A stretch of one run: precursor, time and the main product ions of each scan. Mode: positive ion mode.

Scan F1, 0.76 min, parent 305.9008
(123.8756 12)
(202.8685 9)
(208.8840 13)
(210.9260 13)
(226.8899 12)
(236.8792 7)
(236.8993 10)
(254.8930 10)
(264.8741 9)
(266.8879 8)
(281.8726 8)
(282.8851 100)
(283.8955 8)
(305.9029 26)

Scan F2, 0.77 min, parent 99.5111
(77.9977 21)
(87.0030 100)
(88.0051 23)
(88.0115 22)
(88.0189 31)
(90.0058 29)
(96.0096 13)
(97.0064 26)
(97.0283 52)
(98.0076 54)

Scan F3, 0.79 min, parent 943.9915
(210.0503 37)
(277.1235 24)
(453.0645 17)
(478.7477 19)
(490.6828 22)
(563.8911 19)
(629.7898 22)
(772.8964 17)
(813.6997 16)
(834.7477 19)
(842.2484 16)
(893.8549 25)
(898.9855 17)
(943.9963 100)

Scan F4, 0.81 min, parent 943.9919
(304.9872 8)
(388.9571 11)
(565.8712 12)
(587.5057 8)
(608.8492 6)
(730.9645 6)
(771.7477 8)
(793.6937 6)
(793.8169 12)
(803.8292 9)
(825.8751 9)
(829.9534 6)
(875.3080 9)
(943.9988 100)

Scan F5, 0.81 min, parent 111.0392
(74.9762 97)
(79.0141 100)
(87.0067 100)
(99.0124 90)

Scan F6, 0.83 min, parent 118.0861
(102.0656 15)
(118.0856 100)

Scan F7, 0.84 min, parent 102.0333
(88.0250 53)
(90.5253 67)
(97.0260 69)
(99.5289 100)

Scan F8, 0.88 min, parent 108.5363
(87.0029 37)
(89.5073 36)
(97.5126 38)
(98.5110 100)
(105.0169 55)
(105.2431 14)

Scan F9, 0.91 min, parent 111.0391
(79.0158 74)
(88.0202 75)
(96.0085 100)
(97.0280 68)
(99.0752 29)
(99.0970 29)

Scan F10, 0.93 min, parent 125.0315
(78.9964 73)
(107.9772 70)
(125.0355 100)

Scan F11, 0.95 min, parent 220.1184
(90.0529 40)
(101.0599 40)
(150.0981 24)
(167.0884 40)
(177.9546 20)
(184.1003 39)
(191.2193 11)
(202.1070 82)
(203.0583 28)
(220.1200 100)

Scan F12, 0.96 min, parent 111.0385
(81.5164 12)
(88.0258 39)
(90.5221 46)
(98.5097 100)
(100.1427 22)

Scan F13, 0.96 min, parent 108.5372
(87.0056 56)
(96.0085 55)
(97.5125 43)
(98.5122 100)
(99.3108 18)

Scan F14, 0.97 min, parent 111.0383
(87.0048 80)
(88.0239 100)
(96.0096 49)
(97.0310 61)
(99.0140 45)
(105.9008 52)

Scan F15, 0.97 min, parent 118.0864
(99.0455 26)
(118.0860 100)

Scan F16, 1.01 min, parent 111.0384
(78.0030 56)
(87.0039 100)
(87.0234 20)
(97.0260 45)
(99.0099 38)
(111.0394 43)

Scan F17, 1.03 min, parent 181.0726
(120.9743 38)
(123.0803 30)
(134.0116 33)
(139.9631 46)
(141.9581 38)
(144.0042 23)
(158.9741 35)
(159.9697 74)
(160.0713 38)
(161.9733 34)
(177.9783 28)
(181.0707 100)

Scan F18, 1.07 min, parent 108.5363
(87.0029 33)
(97.0280 21)
(98.5129 100)
(107.0187 22)

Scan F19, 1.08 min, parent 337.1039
(99.1207 28)
(101.0578 39)
(182.8863 45)
(234.0378 28)
(252.8874 28)
(267.9997 38)
(291.1460 37)
(319.0779 29)
(319.2910 32)
(335.1521 22)
(337.1081 100)

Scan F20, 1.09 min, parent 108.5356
(77.0019 86)
(87.0011 77)
(88.0239 100)
(98.0135 91)
(99.8584 20)

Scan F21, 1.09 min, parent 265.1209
(86.9863 45)
(99.0495 65)
(115.8798 31)
(116.0287 68)
(144.0137 95)
(145.0653 50)
(147.0619 56)
(162.0216 100)
(162.0896 44)
(193.1263 33)
(225.1493 36)
(248.0960 64)
(248.1583 36)
(265.1171 73)

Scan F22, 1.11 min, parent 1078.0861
(154.0944 22)
(155.1103 25)
(157.0865 100)
(157.8882 6)
(809.6446 7)
(838.0305 16)
(910.8261 12)
(1009.3366 16)
(1020.2352 9)
(1073.9445 12)

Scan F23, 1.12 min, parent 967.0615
(247.9362 37)
(297.9286 34)
(319.9239 28)
(441.7326 35)
(508.9260 41)
(536.8990 29)
(545.9514 30)
(589.8832 30)
(591.9080 30)
(620.9855 33)
(692.5798 29)
(720.9481 34)
(922.0179 100)
(925.0039 32)

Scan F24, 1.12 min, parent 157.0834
(110.9766 27)
(116.9997 18)
(144.9577 19)
(157.0836 100)

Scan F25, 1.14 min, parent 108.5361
(90.9482 54)
(93.1895 34)
(96.0124 37)
(97.5123 40)
(98.5127 100)

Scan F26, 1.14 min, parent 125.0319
(97.0065 49)
(107.0661 54)
(114.0192 44)
(125.0325 100)

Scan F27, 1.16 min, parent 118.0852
(100.9479 16)
(118.0852 100)

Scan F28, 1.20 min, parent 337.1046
(90.0649 93)
(151.0965 100)
(184.1684 72)
(250.8432 80)
(257.0745 60)
(264.8944 68)
(281.1156 55)
(292.9909 65)
(308.8877 100)
(310.8999 80)
(314.8522 78)

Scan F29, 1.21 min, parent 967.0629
(417.0639 41)
(431.1300 32)
(545.9511 25)
(604.8086 32)
(604.9260 28)
(677.9800 32)
(715.8646 28)
(731.8295 26)
(756.0496 58)
(917.1242 39)
(921.4519 35)
(922.0124 100)
(923.0131 44)
(927.2602 46)

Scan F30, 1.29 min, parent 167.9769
(99.0732 76)
(109.0665 49)
(113.0426 84)
(116.9651 66)
(117.9670 64)
(144.9575 57)
(145.0006 55)
(145.9693 55)
(148.9855 70)
(149.9641 71)
(151.0982 64)
(151.9449 48)
(152.1042 46)
(167.9734 100)

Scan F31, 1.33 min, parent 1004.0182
(306.7355 42)
(366.1459 30)
(467.6854 28)
(651.7183 17)
(655.0110 19)
(720.8352 30)
(738.9774 20)
(833.6846 13)
(944.0009 100)
(944.1219 28)
(944.9994 53)
(946.9705 35)
(950.3810 31)
(992.8123 17)

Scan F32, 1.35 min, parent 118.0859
(116.9630 31)
(118.0850 100)
(118.1550 8)

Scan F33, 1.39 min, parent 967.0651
(290.9459 31)
(299.9357 36)
(341.9335 36)
(433.9330 29)
(565.9698 22)
(707.9611 23)
(789.9959 23)
(808.0101 26)
(817.2075 35)
(870.6902 24)
(922.0068 100)
(922.5864 31)
(922.9947 31)
(924.1812 24)

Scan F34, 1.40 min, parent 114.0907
(114.0909 100)
(114.3654 20)

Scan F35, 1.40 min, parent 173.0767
(104.0089 52)
(155.1052 100)

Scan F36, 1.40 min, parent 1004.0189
(364.8196 35)
(424.9401 41)
(476.7878 28)
(620.8860 14)
(683.1320 55)
(852.9781 10)
(866.9810 16)
(943.9959 100)
(944.0436 35)
(944.1038 23)
(945.0093 70)
(949.0151 13)
(949.3459 30)
(956.0525 33)

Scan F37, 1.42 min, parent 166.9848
(102.9734 100)
(107.9607 60)
(131.9484 42)
(147.9866 61)
(148.1196 81)
(149.0817 51)

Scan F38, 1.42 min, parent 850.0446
(256.9565 24)
(359.9379 20)
(409.9329 20)
(472.1674 27)
(644.0828 31)
(652.3784 21)
(675.9856 29)
(676.1923 20)
(683.6204 28)
(772.3929 26)
(807.7275 22)
(807.9904 100)
(809.0093 34)
(847.9529 20)

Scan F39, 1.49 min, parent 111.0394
(87.0018 84)
(92.9822 58)
(97.0327 100)
(99.0162 84)
(101.0039 55)

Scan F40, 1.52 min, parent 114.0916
(85.0650 48)
(114.0895 100)

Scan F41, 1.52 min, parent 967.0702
(175.0388 21)
(250.9186 20)
(412.3797 25)
(441.0181 22)
(445.0224 22)
(677.9666 20)
(789.9813 24)
(805.9826 29)
(818.8563 20)
(922.0084 100)
(922.0912 20)
(923.0184 51)
(923.1298 22)
(965.5604 19)

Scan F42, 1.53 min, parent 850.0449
(228.9114 39)
(272.8018 37)
(294.9916 32)
(369.9866 40)
(440.7677 41)
(454.9492 34)
(552.8378 34)
(590.1629 30)
(676.9887 33)
(694.9984 37)
(733.4597 32)
(808.0059 100)
(808.9880 40)
(850.0442 33)

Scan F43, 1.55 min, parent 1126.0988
(175.0336 24)
(188.0694 100)
(189.0836 45)
(193.7842 23)
(205.1010 63)
(206.0989 39)
(250.0596 18)
(347.1768 17)
(922.0172 50)
(922.0728 21)
(936.8485 22)
(942.0155 23)
(982.4351 16)
(1099.1647 21)

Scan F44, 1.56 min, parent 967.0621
(140.0665 37)
(246.9602 31)
(247.9327 27)
(433.9535 36)
(469.2817 24)
(497.9706 28)
(584.5353 44)
(750.7452 27)
(789.9853 32)
(798.0948 25)
(800.1685 24)
(846.0421 35)
(922.0035 100)
(923.0135 31)

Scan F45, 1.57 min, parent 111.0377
(87.0047 51)
(88.0211 52)
(96.0084 51)
(99.0128 100)
(100.0093 45)

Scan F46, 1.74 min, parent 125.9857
(89.9631 75)
(90.9463 84)
(97.0593 21)
(99.0060 26)
(99.0930 34)
(101.0239 95)
(106.9941 95)
(107.9690 75)
(112.0346 100)

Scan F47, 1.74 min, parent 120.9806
(84.9605 62)
(88.0205 100)
(102.9694 61)
(111.0394 80)

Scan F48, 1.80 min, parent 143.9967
(91.0240 39)
(98.0765 100)
(100.0253 68)
(115.0659 61)
(116.9652 58)
(125.0999 100)
(126.9477 76)

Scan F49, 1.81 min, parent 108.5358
(90.9481 71)
(96.0104 100)
(97.9505 44)
(98.0115 91)

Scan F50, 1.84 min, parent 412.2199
(84.0395 26)
(128.1073 49)
(130.0485 41)
(156.0766 100)
(211.1398 33)
(250.0692 35)
(257.1701 36)
(267.1088 25)
(278.1536 29)
(327.1898 22)
(376.1994 27)
(393.2655 26)
(395.2155 28)
(412.2260 28)

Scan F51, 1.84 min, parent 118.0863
(118.0863 100)

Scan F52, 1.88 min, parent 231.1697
(140.1138 21)
(197.0833 37)
(216.0996 20)
(218.2734 15)
(229.1613 22)
(231.1717 100)

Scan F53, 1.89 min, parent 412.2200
(115.0745 21)
(127.1137 31)
(128.1130 37)
(139.0522 24)
(156.0762 100)
(219.0054 34)
(326.1480 22)
(356.0865 28)
(369.1538 28)
(388.0088 26)
(394.2074 33)
(394.2130 23)
(395.2138 39)
(412.2179 88)

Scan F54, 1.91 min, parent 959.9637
(176.0424 25)
(266.7516 25)
(431.8279 25)
(547.9968 26)
(556.0209 33)
(611.0973 28)
(628.7074 28)
(654.0451 27)
(825.9713 22)
(837.8287 30)
(884.8492 49)
(923.1724 28)
(957.9884 27)
(959.9697 100)

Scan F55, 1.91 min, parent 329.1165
(85.0668 34)
(86.9881 34)
(92.0587 32)
(107.0494 29)
(120.9940 33)
(121.0634 29)
(133.0642 36)
(134.0623 37)
(149.0623 30)
(151.0750 100)
(154.0918 32)
(179.0513 70)
(199.0359 38)
(217.1147 39)

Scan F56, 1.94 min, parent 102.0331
(79.0158 39)
(80.0601 24)
(88.0241 100)
(97.0271 40)

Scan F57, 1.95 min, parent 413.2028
(110.0737 56)
(130.0463 47)
(156.0723 43)
(222.0815 37)
(224.0946 41)
(225.1075 44)
(239.0890 71)
(291.1664 37)
(300.0563 40)
(326.2232 53)
(329.1958 41)
(389.2077 35)
(395.2039 60)
(413.2069 100)

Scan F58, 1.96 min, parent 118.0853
(118.0855 100)

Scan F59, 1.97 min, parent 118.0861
(101.0000 13)
(118.0860 100)

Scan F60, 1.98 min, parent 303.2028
(113.0575 23)
(129.0982 24)
(143.1158 18)
(175.1144 24)
(186.1187 19)
(199.1651 18)
(203.1292 24)
(225.1584 24)
(226.1409 35)
(234.9331 20)
(252.9003 21)
(263.9022 18)
(285.1902 16)
(303.2064 100)

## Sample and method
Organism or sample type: Homo sapiens
Instrument: maXis
Study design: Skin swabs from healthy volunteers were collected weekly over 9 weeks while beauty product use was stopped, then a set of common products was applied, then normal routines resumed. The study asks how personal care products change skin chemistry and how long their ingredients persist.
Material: skin swab, Armpit
Method: C18 positive ESI, maXis Q-TOF
Treatment: personal products before study
Time: week 0.5
Clinical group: healthy
Dataset: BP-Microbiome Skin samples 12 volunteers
